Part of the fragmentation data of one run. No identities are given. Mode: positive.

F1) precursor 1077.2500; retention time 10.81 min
[87.0452 78 | 157.1237 62 | 261.1825 43 | 887.8654 54 | 932.1252 74 | 1025.2380 40 | 1053.2104 63 | 1053.7577 40 | 1070.2410 40 | 1073.2412 146 | 1073.3035 51 | 1073.4977 53 | 1073.7642 136 | 1074.2562 218 | 1074.7524 148 | 1075.2876 87 | 1075.6246 79 | 1075.7264 1000 | 1077.2469 899]

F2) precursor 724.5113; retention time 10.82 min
[81.0305 373 | 87.0447 259 | 115.0776 182 | 117.0919 189 | 215.1434 194 | 266.8571 155 | 267.1719 155 | 273.1913 150 | 282.6910 148 | 315.2112 177 | 364.2396 145 | 409.7658 191 | 447.2885 235 | 496.3347 266 | 525.3439 206 | 563.3795 230 | 621.4265 283 | 679.4640 211 | 680.4603 182 | 685.4391 1000 | 686.4425 259 | 706.7668 148 | 721.4797 177 | 724.5119 353]

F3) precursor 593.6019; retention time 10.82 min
[76.9323 56 | 282.2732 60 | 309.3292 156 | 310.3091 1000 | 311.3169 168 | 327.3407 241 | 328.3436 48 | 338.3366 48 | 456.9495 50 | 459.3395 47 | 512.9957 43 | 550.9842 42 | 590.4273 103 | 591.3854 45 | 591.4117 58 | 591.6993 73 | 593.5953 455]

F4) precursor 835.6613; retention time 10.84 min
[81.0684 89 | 87.0446 175 | 99.0814 146 | 131.0683 118 | 158.9590 99 | 185.9684 115 | 337.1096 118 | 403.2632 102 | 467.3036 115 | 487.3817 115 | 533.1407 96 | 547.4052 111 | 549.4253 140 | 550.4366 127 | 559.5147 146 | 635.0987 108 | 664.6064 86 | 684.4588 86 | 773.9590 99 | 806.8569 115 | 818.8004 99 | 831.5817 131 | 831.6997 127 | 832.6894 271 | 833.5549 159 | 833.6974 376 | 834.0357 99 | 835.6573 1000]

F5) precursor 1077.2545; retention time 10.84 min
[117.0881 70 | 365.1367 41 | 447.2946 38 | 621.4353 38 | 725.8295 43 | 763.8794 34 | 776.4602 28 | 795.5327 86 | 796.5322 37 | 802.8209 49 | 853.6031 33 | 948.3675 34 | 1001.1646 38 | 1011.5414 35 | 1053.2188 56 | 1054.2939 32 | 1073.2397 102 | 1073.4445 41 | 1073.7653 121 | 1073.9562 43 | 1074.1669 41 | 1074.2384 103 | 1074.2906 92 | 1074.7177 72 | 1074.7710 109 | 1075.2761 148 | 1075.7174 392 | 1077.2511 1000]

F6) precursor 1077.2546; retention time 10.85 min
[101.0692 44 | 145.0870 40 | 162.0157 55 | 175.1346 82 | 379.2623 48 | 553.9949 45 | 679.4127 57 | 679.4627 105 | 691.7941 48 | 704.5425 51 | 737.5056 52 | 743.0255 41 | 899.6174 51 | 969.6417 45 | 1001.2137 62 | 1011.5519 51 | 1037.0839 55 | 1073.2812 52 | 1073.7310 129 | 1074.2234 64 | 1074.2751 256 | 1074.8010 83 | 1074.9512 57 | 1075.2018 47 | 1075.2637 127 | 1075.6421 78 | 1075.7439 216 | 1077.2570 1000]

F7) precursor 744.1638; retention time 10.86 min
[87.0437 304 | 90.9801 81 | 200.1197 138 | 207.0228 77 | 273.7031 89 | 297.1966 81 | 315.1936 81 | 335.2244 101 | 366.1481 101 | 390.2618 86 | 427.2119 94 | 673.0345 119 | 674.5933 101 | 725.1530 91 | 725.4977 514 | 725.8408 190 | 726.1688 111 | 726.4991 116 | 727.0158 84 | 741.4791 141 | 741.5253 104 | 742.2026 173 | 742.5021 353 | 744.1605 1000]

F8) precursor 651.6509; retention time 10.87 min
[337.1049 1000 | 338.1074 192 | 648.4388 139 | 649.4305 41]

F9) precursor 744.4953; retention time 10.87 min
[87.0444 325 | 88.0504 78 | 90.9871 61 | 200.1217 209 | 203.1267 65 | 229.1416 184 | 325.2046 65 | 337.1060 187 | 338.1109 65 | 423.2296 60 | 701.4797 85 | 725.4816 289 | 725.8317 313 | 726.1667 318 | 726.4866 87 | 729.8365 61 | 740.9837 61 | 741.1838 168 | 741.4965 73 | 741.9866 117 | 742.5084 578 | 742.8459 417 | 744.4934 1000]

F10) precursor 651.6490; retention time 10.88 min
[337.1046 1000 | 338.1092 243 | 339.1082 56 | 648.4465 107 | 649.4193 79]

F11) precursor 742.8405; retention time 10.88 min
[81.0344 402 | 87.0458 351 | 158.9623 412 | 178.0616 361 | 226.9652 382 | 257.1579 371 | 313.1985 351 | 313.7218 382 | 317.2065 361 | 337.1043 505 | 339.8922 330 | 387.2471 495 | 472.3125 351 | 648.7841 340 | 676.6339 330 | 715.9476 351 | 737.3597 371 | 737.8504 330 | 738.3221 361 | 738.6165 392 | 739.5872 412 | 739.8948 412 | 740.5165 835 | 740.7133 505 | 741.1920 877 | 742.8391 1000]

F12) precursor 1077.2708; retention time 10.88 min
[175.1304 39 | 186.1242 64 | 200.1207 48 | 233.1732 64 | 273.1756 39 | 300.2228 40 | 338.0933 49 | 814.5381 43 | 879.9030 45 | 931.7059 46 | 944.6184 45 | 969.6767 45 | 981.6713 40 | 990.6290 46 | 1044.3921 40 | 1053.7421 46 | 1059.7189 61 | 1068.4750 52 | 1073.2573 49 | 1073.4028 67 | 1073.7858 85 | 1074.2734 182 | 1074.7515 89 | 1075.2496 104 | 1075.4589 46 | 1075.5992 45 | 1075.7278 466 | 1077.2565 1000]

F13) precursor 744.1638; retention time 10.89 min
[87.0434 320 | 115.0733 89 | 276.8443 89 | 287.1919 132 | 295.8492 72 | 315.2124 71 | 337.1041 99 | 470.3092 76 | 588.3898 93 | 622.4137 84 | 632.9139 71 | 643.4271 106 | 661.4530 93 | 676.6274 99 | 725.1422 100 | 725.4978 234 | 725.8358 264 | 726.1768 197 | 728.8085 86 | 741.5679 93 | 741.6251 102 | 742.4976 485 | 744.1652 1000]

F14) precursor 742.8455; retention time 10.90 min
[87.0434 1000 | 117.0926 282 | 203.1248 274 | 229.1446 274 | 313.2024 306 | 330.2076 274 | 337.1025 669 | 353.9040 395 | 417.2661 323 | 478.0651 274 | 533.3284 306 | 603.3937 266 | 693.9140 387 | 718.4933 274 | 725.5096 734 | 725.8333 460 | 729.4978 315 | 738.7563 500 | 739.2542 323 | 739.5112 371 | 740.5219 508 | 740.5912 363 | 740.6508 363 | 740.8751 387 | 741.0089 274 | 742.8354 556]

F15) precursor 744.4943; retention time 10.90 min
[81.0297 49 | 87.0444 137 | 117.0903 46 | 203.1284 59 | 229.1409 70 | 277.1713 59 | 287.1862 134 | 315.2083 72 | 327.1983 66 | 337.1049 66 | 341.2003 42 | 365.1314 56 | 399.2412 44 | 475.2845 64 | 597.3964 53 | 597.8307 44 | 677.6304 45 | 725.4883 245 | 725.8310 249 | 726.1767 75 | 726.5009 50 | 729.5065 50 | 741.4554 42 | 741.6205 48 | 742.5110 244 | 742.6624 49 | 742.8482 523 | 744.4988 1000]

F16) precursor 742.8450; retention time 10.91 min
[87.0448 435 | 158.9626 279 | 226.9469 312 | 233.1745 234 | 317.2020 299 | 333.2090 234 | 337.1045 260 | 337.7688 234 | 360.2716 331 | 531.3157 279 | 701.4385 266 | 707.0402 292 | 725.4983 292 | 726.1551 344 | 735.5500 247 | 739.0118 305 | 739.6110 370 | 739.8120 279 | 740.1652 409 | 740.6115 396 | 742.8354 1000]

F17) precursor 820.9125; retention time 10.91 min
[115.0752 464 | 175.1317 664 | 186.1324 337 | 226.9517 1000 | 235.1679 391 | 255.1390 345 | 305.8778 482 | 331.2004 455 | 349.8591 345 | 389.2552 364 | 390.2627 409 | 409.2683 427 | 447.2849 546 | 467.3045 573 | 505.3087 345 | 554.3744 437 | 615.5829 891 | 679.4653 491 | 738.5118 355 | 742.4845 364 | 742.8800 473 | 796.5667 427 | 816.5616 373 | 817.0544 373 | 817.6964 400 | 818.5894 391 | 819.2520 427 | 820.9016 637]

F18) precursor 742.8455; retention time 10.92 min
[81.0311 185 | 87.0441 944 | 203.1298 194 | 258.1596 319 | 261.1686 246 | 337.1034 194 | 355.2488 168 | 368.2688 155 | 371.2245 159 | 373.2600 190 | 417.2494 159 | 420.9052 190 | 430.2853 172 | 539.8636 164 | 641.9282 159 | 686.4782 159 | 725.8393 155 | 729.6285 181 | 738.4738 181 | 738.7426 172 | 739.6031 198 | 740.5081 172 | 741.2028 216 | 742.8428 1000]

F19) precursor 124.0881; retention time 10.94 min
[84.0476 28 | 84.0620 12 | 122.0804 11 | 124.0872 1000]

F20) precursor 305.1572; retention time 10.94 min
[90.9753 34 | 91.0532 37 | 137.0978 38 | 140.0277 31 | 212.2178 24 | 212.2398 57 | 213.2391 37 | 218.9143 29 | 237.0037 30 | 238.9937 23 | 258.1335 24 | 303.1477 143 | 305.1561 1000]

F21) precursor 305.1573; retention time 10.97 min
[88.0762 29 | 91.0551 25 | 172.0356 30 | 204.0585 18 | 206.0417 19 | 212.2392 22 | 215.1086 16 | 235.9060 20 | 257.1157 21 | 286.9592 20 | 303.1340 66 | 303.2171 16 | 305.1590 1000]

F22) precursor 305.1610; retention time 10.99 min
[80.0515 200 | 80.9452 330 | 90.9737 235 | 91.0519 259 | 107.9713 353 | 113.0635 482 | 161.0306 353 | 179.0779 247 | 212.2389 1000 | 213.2407 659 | 216.8871 259 | 240.9511 212 | 245.0352 271 | 258.0169 341 | 286.0018 518 | 303.1163 459 | 303.1432 694 | 303.2364 235]

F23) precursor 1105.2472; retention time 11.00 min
[81.0285 89 | 87.0501 122 | 218.9292 103 | 226.9521 105 | 285.0811 83 | 328.2010 100 | 388.8642 89 | 422.8876 94 | 484.9028 91 | 534.9637 94 | 597.0099 78 | 604.4438 75 | 618.8490 86 | 624.3583 75 | 720.7942 94 | 729.6644 97 | 885.0023 89 | 972.7599 80 | 994.6734 86 | 1034.0891 78 | 1067.7628 72 | 1081.7666 119 | 1082.2568 89 | 1082.7220 83 | 1102.2559 172 | 1102.7601 346 | 1103.3134 136 | 1105.2526 1000]

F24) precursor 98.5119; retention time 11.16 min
[77.9988 78 | 86.0080 55 | 87.0044 942 | 88.0062 43 | 90.9462 65 | 95.0119 48 | 96.0096 1000 | 97.0106 150]

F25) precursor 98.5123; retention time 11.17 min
[77.9991 57 | 80.9754 61 | 87.0040 883 | 88.0070 79 | 90.9481 61 | 95.0109 58 | 96.0091 1000 | 97.0100 172]

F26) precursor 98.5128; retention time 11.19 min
[79.0458 47 | 87.0051 1000 | 90.9486 73 | 95.0163 42 | 96.0098 867 | 97.0090 175]

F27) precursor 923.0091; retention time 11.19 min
[229.9215 51 | 245.9335 42 | 246.9220 36 | 247.9333 161 | 250.9134 73 | 256.9694 31 | 299.9286 36 | 319.9326 66 | 321.9287 165 | 339.9368 48 | 341.9351 65 | 431.9485 36 | 433.9406 44 | 451.9546 46 | 453.9513 99 | 543.9576 56 | 545.9556 68 | 563.9654 51 | 565.9636 161 | 566.9524 55 | 655.9675 35 | 675.9819 51 | 677.9780 425 | 678.9763 65 | 789.9909 573 | 790.9980 132 | 808.0106 33 | 923.0134 1000]

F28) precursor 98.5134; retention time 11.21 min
[77.9999 84 | 87.0036 1000 | 88.0060 145 | 88.0227 41 | 90.9457 61 | 95.0108 116 | 96.0097 891 | 97.0102 149]

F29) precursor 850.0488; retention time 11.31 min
[105.0340 83 | 117.0520 49 | 236.9625 54 | 248.9179 65 | 258.9737 52 | 297.9388 65 | 340.9398 54 | 357.9454 49 | 439.9994 45 | 523.9438 87 | 562.9845 54 | 563.7776 52 | 653.7061 42 | 655.8801 60 | 655.9799 108 | 658.8301 42 | 675.9774 130 | 690.6249 58 | 691.6467 67 | 701.7906 47 | 731.7397 49 | 737.3317 69 | 744.6123 54 | 781.7049 43 | 804.6046 43 | 808.0049 1000 | 808.9926 143 | 850.0421 164]

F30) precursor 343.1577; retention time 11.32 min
[105.0327 240 | 163.0768 1000 | 164.0763 56 | 179.0095 43 | 236.8388 41 | 255.8787 51 | 265.8872 49 | 283.0247 44 | 286.9083 48 | 289.8672 41 | 290.8615 48 | 292.8815 51 | 293.8546 82 | 300.8922 138 | 301.2073 55 | 307.3807 51 | 310.8712 80 | 312.1776 66 | 316.8982 56 | 335.8165 41 | 336.8684 44 | 338.8292 41]

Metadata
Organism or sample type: Homo sapiens
Mass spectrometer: maXis
This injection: material: feces
Data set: Danone fermentation study
Keywords: fecal, fermentation, fermented foods
Accession: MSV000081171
